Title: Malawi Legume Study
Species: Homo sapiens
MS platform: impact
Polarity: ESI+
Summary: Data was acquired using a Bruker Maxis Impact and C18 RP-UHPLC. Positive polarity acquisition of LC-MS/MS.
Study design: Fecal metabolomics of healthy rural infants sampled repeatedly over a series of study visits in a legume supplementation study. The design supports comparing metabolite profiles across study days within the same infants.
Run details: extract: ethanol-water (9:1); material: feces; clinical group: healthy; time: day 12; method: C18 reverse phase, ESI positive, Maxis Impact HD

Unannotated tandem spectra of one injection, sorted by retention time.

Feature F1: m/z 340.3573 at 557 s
143.1286 6
171.0665 6
178.1590 6
265.2414 6
266.2850 7
271.8859 3
272.9669 5
277.1340 5
294.8784 4
338.1018 4
338.1239 5
338.1643 4
340.3544 100

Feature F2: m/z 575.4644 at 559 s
108.0853 1
121.1029 2
133.1018 1
138.0956 1
143.0844 1
147.1218 1
160.0200 1
167.1104 1
174.1099 1
184.8868 1
277.1641 1
277.2154 8
278.2168 3
279.2274 1
295.1765 2
295.2224 15
296.0853 1
296.1898 1
296.2277 2
297.2270 1
317.2084 1
319.1043 1
319.1796 1
319.2227 17
320.2271 5
345.2553 1
347.2690 1
361.3651 1
441.2671 1
507.4071 1
571.4299 1
572.4589 1
573.3849 3
573.4543 17
573.5923 1
575.4634 100

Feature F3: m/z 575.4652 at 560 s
277.2134 3
278.2183 1
295.2249 6
296.2281 1
319.2222 12
320.2257 4
572.4583 1
572.4893 1
573.4493 2
573.5344 1
575.4645 100

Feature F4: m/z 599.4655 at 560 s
76.0436 1
121.1013 2
189.0778 1
253.2716 2
268.2122 1
268.2516 1
271.2058 1
275.2102 1
281.2601 1
298.3149 2
299.2600 5
300.2639 2
317.2106 5
319.2207 5
320.2172 2
321.2405 15
322.2281 1
322.2475 1
323.1926 2
341.2101 5
342.1943 3
342.2813 1
343.2272 1
410.8718 1
460.3849 1
510.3454 1
532.4503 1
567.0163 1
567.4202 1
581.5193 2
592.2628 2
596.4937 2
597.3256 1
597.4605 8
597.5094 2
599.4656 100

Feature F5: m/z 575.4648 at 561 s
90.9742 2
128.1057 1
139.9827 1
143.1077 2
165.0931 3
167.0807 2
201.1575 1
201.9527 2
205.1977 3
253.1391 1
263.2318 1
266.2849 1
267.1552 1
279.2281 2
295.2233 5
317.2032 2
319.1926 3
319.2235 16
320.1412 1
320.1909 1
320.2236 2
321.2326 2
349.2083 2
443.3398 4
480.6639 2
511.3214 1
523.6432 2
536.9511 1
560.5083 2
562.5314 2
572.4620 2
573.3666 6
573.4033 4
573.4877 2
575.4639 100

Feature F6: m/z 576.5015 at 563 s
87.0486 3
95.0911 4
97.0919 3
109.0829 3
109.1001 3
111.1168 3
123.1167 3
135.1201 3
141.1248 11
145.0831 3
151.1105 3
151.1442 3
165.0902 3
167.1034 3
177.1606 3
183.1387 3
198.1125 4
251.2635 3
253.2504 5
266.2847 6
279.2366 3
288.1566 3
294.7061 4
295.2216 3
299.2581 25
319.2168 3
384.1539 3
387.1955 3
427.2495 3
444.7434 3
486.4176 3
510.2792 3
573.4420 5
574.3660 3
574.4824 17
576.4970 100

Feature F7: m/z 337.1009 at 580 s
83.0881 10
169.0266 6
281.1014 8
320.1727 7
337.1012 100

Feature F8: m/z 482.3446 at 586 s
85.0276 8
135.1169 7
156.0891 10
163.0399 7
165.0600 10
179.0826 10
193.0512 8
201.1606 8
223.1269 7
228.1295 6
240.1758 13
255.1553 12
256.1667 7
284.2935 7
307.1854 6
386.0779 8
409.2539 6
410.2229 6
425.3633 10
432.3543 6
439.2890 10
453.3648 5
454.3538 13
454.9927 12
466.8441 7
467.3159 6
470.3256 9
480.3539 5
480.4429 6
480.5325 7
482.3418 100

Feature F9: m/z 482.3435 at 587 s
83.0705 5
115.9663 4
116.0709 7
141.0886 5
152.0517 5
164.0528 4
182.0947 5
192.0639 4
199.1341 4
233.1470 5
245.1321 4
252.2630 8
327.1591 5
355.1893 6
416.2491 5
432.3620 5
433.3717 7
436.3505 4
454.3456 10
455.3453 4
467.3183 5
478.4828 6
479.4292 6
480.3105 6
480.3878 5
482.3437 100

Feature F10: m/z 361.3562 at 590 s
90.9788 7
91.0364 11
135.0872 9
209.0732 6
215.8134 5
220.1893 5
230.0545 7
298.0320 6
305.2512 5
332.1300 7
333.2418 7
359.2323 17
361.3570 100

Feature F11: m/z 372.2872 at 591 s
76.0199 27
85.0307 41
104.9745 22
107.0871 31
123.1012 25
163.1503 28
184.1137 18
188.8416 31
218.1898 18
228.1302 21
245.1518 25
268.2932 100
269.3023 17
271.1598 19
273.1600 23
309.2591 20
324.2762 23
326.2841 68
355.2716 38
357.2702 45
370.0877 17
370.1618 21
370.3031 38

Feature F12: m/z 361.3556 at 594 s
123.0971 5
123.1187 4
135.0391 3
140.9932 4
149.1052 2
261.0719 2
287.1056 2
320.1768 2
346.3354 2
358.3898 3
359.2372 9
361.3555 100

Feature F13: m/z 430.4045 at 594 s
85.0292 8
123.0606 7
147.0999 5
159.1146 4
161.1293 6
165.0831 7
166.1004 7
174.1463 6
247.1841 9
284.2620 5
309.9895 5
342.2617 6
403.0789 6
412.3925 10
428.2976 9
428.3355 11
430.4022 100

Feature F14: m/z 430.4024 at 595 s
135.1201 5
158.1064 3
173.1279 2
191.1782 2
262.2059 2
318.2789 2
380.1896 2
382.3224 3
411.2942 3
428.3042 7
428.3547 2
428.4834 2
430.4030 100

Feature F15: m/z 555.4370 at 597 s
133.0907 3
166.1026 3
217.1184 4
230.0719 4
262.1762 4
264.2652 8
268.2950 4
273.1781 41
276.2348 5
278.2843 6
284.2585 4
297.3336 4
299.2045 3
301.2090 3
311.2980 5
319.2159 4
327.2233 36
328.1870 4
328.2308 21
388.9754 4
411.1776 5
462.4419 3
467.4060 3
468.9451 5
472.2258 4
512.3007 5
533.2702 4
534.5275 5
535.5175 3
551.5080 3
552.2952 7
552.6329 8
553.3588 5
553.4691 5
553.8948 3
555.4347 100

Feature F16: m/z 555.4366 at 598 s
90.0372 2
123.1190 2
147.1116 3
151.1111 2
171.1133 3
182.0936 3
193.0778 3
239.0784 2
263.1603 4
273.1782 28
273.7314 2
274.1800 10
278.2819 9
280.2885 3
299.1941 4
299.3498 2
301.2050 8
327.2252 60
328.2271 11
356.2421 2
365.2322 2
378.9950 2
410.4114 3
433.3343 2
493.5356 2
511.5272 3
534.5164 8
535.5298 4
540.4804 5
551.6313 3
552.6347 12
553.3419 2
553.4327 2
553.6144 3
553.8486 4
555.4367 100

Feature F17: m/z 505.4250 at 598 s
144.1004 3
194.1185 5
305.2545 4
364.3264 3
385.2022 3
389.3387 3
424.9566 3
463.0421 3
463.4292 2
464.9864 3
485.4913 3
501.7601 3
502.3587 3
502.8015 2
503.2326 3
503.2833 12
503.3432 6
503.4357 3
505.4242 100

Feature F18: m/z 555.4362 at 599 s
127.0565 2
216.1364 1
223.0930 1
236.9346 1
264.2657 3
267.2838 1
273.1769 27
278.2395 1
278.2786 4
287.2715 1
296.3340 1
299.1943 3
299.3459 1
300.3493 2
301.2044 1
312.2531 1
327.0157 2
327.2253 51
328.2278 12
329.2397 3
348.2451 2
368.2509 1
423.2022 2
427.3495 1
467.4107 1
504.3735 1
517.0361 1
526.2501 2
534.4830 2
534.5235 6
534.6473 2
552.6221 3
553.2643 2
553.4329 2
553.8424 1
555.4367 100

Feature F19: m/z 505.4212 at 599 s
86.0962 5
101.0695 9
125.0961 5
144.0784 7
238.1802 6
277.2488 7
306.2447 5
371.1671 6
411.2835 9
420.9946 4
460.4131 5
482.0152 6
490.4047 4
503.3118 11
505.4250 100

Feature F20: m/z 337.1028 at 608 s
171.0107 5
241.0456 4
285.2050 4
293.2160 6
317.1763 4
335.1679 8
335.2038 4
337.1056 100

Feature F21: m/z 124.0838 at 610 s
83.0610 4
107.0577 1
122.0819 1
124.0862 100

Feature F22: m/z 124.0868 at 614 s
83.0614 4
124.0858 100

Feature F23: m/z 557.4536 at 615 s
125.0938 6
132.0770 5
160.0993 5
193.1400 5
204.1376 5
214.1768 4
217.1985 4
223.1635 8
248.2203 5
270.2784 5
275.1862 5
303.2125 4
303.2272 5
304.2599 7
329.2453 9
331.2413 6
339.0920 4
348.2527 7
435.8789 5
456.3722 4
457.3900 5
493.5548 5
510.3916 5
512.4799 8
536.5552 5
537.4030 7
540.3059 5
540.4774 39
541.4822 12
542.4351 6
554.3586 5
554.4713 7
555.2505 7
555.3088 5
555.4503 10
557.4521 100

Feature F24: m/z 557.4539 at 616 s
89.0628 11
109.0988 14
164.1095 9
171.1031 8
248.2309 14
256.2609 9
276.2268 9
285.2016 9
298.3119 19
302.2464 12
313.2762 7
314.2774 14
328.2192 8
329.2387 28
330.2447 9
335.3041 8
345.2711 12
345.3146 8
414.3613 16
417.3996 7
485.3847 9
512.4829 8
514.4590 9
539.6015 13
540.4739 47
541.4838 20
543.4919 12
553.8638 9
554.5055 7
554.7338 7
554.8787 20
555.2668 9
555.4023 14
555.4435 11
555.5504 8
557.4544 100

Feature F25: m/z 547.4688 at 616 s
135.1170 12
136.9872 11
172.1118 11
185.1255 10
236.2444 11
296.3323 20
298.3417 34
320.2876 10
320.3272 12
385.3564 10
412.6658 13
481.9892 7
502.4641 9
505.3331 9
516.4384 14
540.9348 11
544.4206 8
544.4830 9
544.5381 8
545.2106 7
545.3765 11
545.4581 38
547.4689 100

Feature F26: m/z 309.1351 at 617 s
226.1310 47
266.2773 24
279.1231 48
286.0363 47
307.1103 36
307.1511 100
307.2556 42

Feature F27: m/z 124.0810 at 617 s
83.0624 66
84.0825 100
95.0656 69
107.0578 55

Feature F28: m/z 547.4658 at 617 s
101.0585 5
161.1316 6
184.1642 6
196.1316 8
200.1497 5
253.1005 5
296.3319 5
298.2530 5
298.3147 6
298.3431 26
307.1134 4
354.3132 4
460.3847 5
461.2268 5
479.2378 4
486.4342 4
489.2544 5
503.5270 4
525.4751 4
526.0455 5
527.5279 6
528.5404 5
543.7786 4
544.4617 6
544.5052 7
545.4021 11
545.4984 7
547.4701 100

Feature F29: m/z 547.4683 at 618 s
133.0934 3
185.1313 3
189.1423 3
190.1555 3
220.1265 4
223.0901 3
229.0875 3
233.2158 3
251.1158 3
257.3149 3
269.2209 3
276.2305 4
298.3409 8
315.0988 3
413.2869 3
450.3021 3
477.2527 7
511.3341 4
528.4862 3
533.5200 3
545.2816 3
545.3550 5
545.3997 6
545.4527 13
545.6202 3
547.4715 100

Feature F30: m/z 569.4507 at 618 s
79.0564 9
99.0814 6
132.1028 7
186.1131 7
236.2439 7
241.2734 9
247.2246 7
264.2614 11
282.2346 6
282.2830 7
283.2659 6
299.2516 8
301.1393 8
301.1910 10
302.2169 8
312.3239 7
313.2140 28
314.2052 18
327.1809 7
327.2218 39
375.3030 6
399.2810 6
467.7948 9
499.3962 6
522.0483 13
527.9956 7
542.9305 6
548.5356 9
554.4064 7
566.4836 10
567.2591 6
567.3626 18
567.4686 8
567.5183 6
567.8579 10
569.4578 100

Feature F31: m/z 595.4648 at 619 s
137.0569 7
160.9800 7
174.1486 10
181.0529 5
203.0647 8
204.0938 6
209.0764 6
225.1267 8
236.1959 6
263.2459 8
264.2700 19
277.1391 8
310.3071 7
313.2136 18
314.2114 15
327.1938 11
327.2239 32
339.1954 8
340.3538 7
361.2851 12
384.3178 6
434.2129 9
434.3839 12
454.4066 8
469.9418 9
548.4766 5
562.5239 9
575.5420 7
579.5436 6
592.4153 5
592.4936 8
592.5498 6
593.4447 8
595.4697 100

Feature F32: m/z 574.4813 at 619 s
221.0848 14
262.2623 24
289.1114 12
289.1937 10
291.2314 12
301.2075 11
314.2092 11
319.1756 10
371.2587 13
386.2931 17
429.3856 10
459.2237 14
461.2831 11
469.3235 12
503.4084 17
513.4767 10
528.4706 19
531.4630 16
551.0085 15
558.4968 11
571.2783 20
571.4647 23
572.0289 11
572.4951 17
574.4832 100

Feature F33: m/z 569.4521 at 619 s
121.0606 4
161.1289 5
172.0778 6
254.2506 5
264.2628 7
265.2758 4
278.2833 7
287.1105 7
287.1911 5
288.1817 5
296.2476 10
301.2066 17
302.1928 4
305.2501 5
311.2961 7
313.2106 16
314.2142 5
315.2299 5
327.2224 17
341.2388 4
352.3752 4
382.3494 4
421.1995 9
459.3184 4
507.2263 5
528.4303 4
533.6564 7
565.6234 4
566.4936 5
566.5453 5
566.6125 5
567.3543 5
567.4539 17
567.5571 12
567.6204 4
569.4523 100

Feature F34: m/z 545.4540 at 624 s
121.0639 6
236.2391 5
242.1786 4
247.0916 4
252.2620 4
264.2658 27
281.3044 5
282.2680 6
298.3360 8
299.3433 5
338.2045 5
345.2725 10
447.4210 6
493.9545 4
524.1075 7
528.0079 3
530.5234 6
542.2462 3
542.4580 9
543.2349 3
543.4448 6
545.4567 100

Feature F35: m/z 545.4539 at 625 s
121.0666 9
132.0694 5
138.0913 4
184.1923 7
224.2359 5
236.2407 4
237.2324 6
238.1260 5
252.2661 16
254.2443 4
264.2673 20
271.1084 4
282.2790 7
286.2914 4
296.3372 5
298.2513 6
300.2986 6
345.2716 3
346.2698 4
393.9371 6
424.4651 4
435.1227 4
446.6768 7
469.4218 4
530.3641 5
543.4674 9
545.4520 100

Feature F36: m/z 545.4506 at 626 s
139.0980 7
150.1358 10
180.1327 6
198.0810 7
236.2412 11
238.2438 9
252.2665 12
254.2391 7
254.2599 10
264.2679 47
265.2693 8
277.1387 6
282.2782 15
284.2902 8
291.2445 6
296.3312 10
314.3273 10
344.2078 8
345.2804 6
427.2601 11
431.4811 6
435.3441 8
435.4575 5
498.3181 7
509.0376 5
540.3376 6
542.4655 16
542.5545 5
543.3931 6
543.4823 24
543.8253 8
545.4521 100

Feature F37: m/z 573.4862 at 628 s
82.9260 6
83.0878 8
111.1255 14
167.9591 6
242.2815 7
253.2863 11
264.2080 7
264.2605 32
265.2689 6
279.1108 5
293.3042 11
303.2246 12
306.2928 6
307.2754 6
324.2900 7
333.2966 7
453.4118 6
469.3058 5
503.1977 9
527.3555 11
527.9993 8
552.5672 7
557.5203 5
557.5443 5
568.6540 7
570.4942 11
571.0529 6
571.4705 19
571.5820 7
571.8153 8
571.8583 5
573.4869 100

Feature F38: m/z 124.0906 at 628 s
83.0598 1
84.0479 1
107.0616 3
124.0875 100

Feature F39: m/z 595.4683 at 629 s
135.1130 10
155.9964 8
166.0595 5
226.9376 5
236.2344 6
250.2610 7
251.2595 5
262.2534 59
263.2544 12
264.2626 41
265.2739 6
280.2539 8
281.2667 5
282.2848 9
283.2798 7
292.2968 24
293.3026 8
310.3176 13
312.3241 9
315.2236 37
316.2376 8
325.1118 6
325.2068 33
326.2187 7
327.3321 4
329.8994 7
343.2261 6
556.5284 10
557.5413 10
574.5568 79
575.5586 35
576.5716 17
591.3519 5
592.4464 5
593.5088 7
595.4662 100
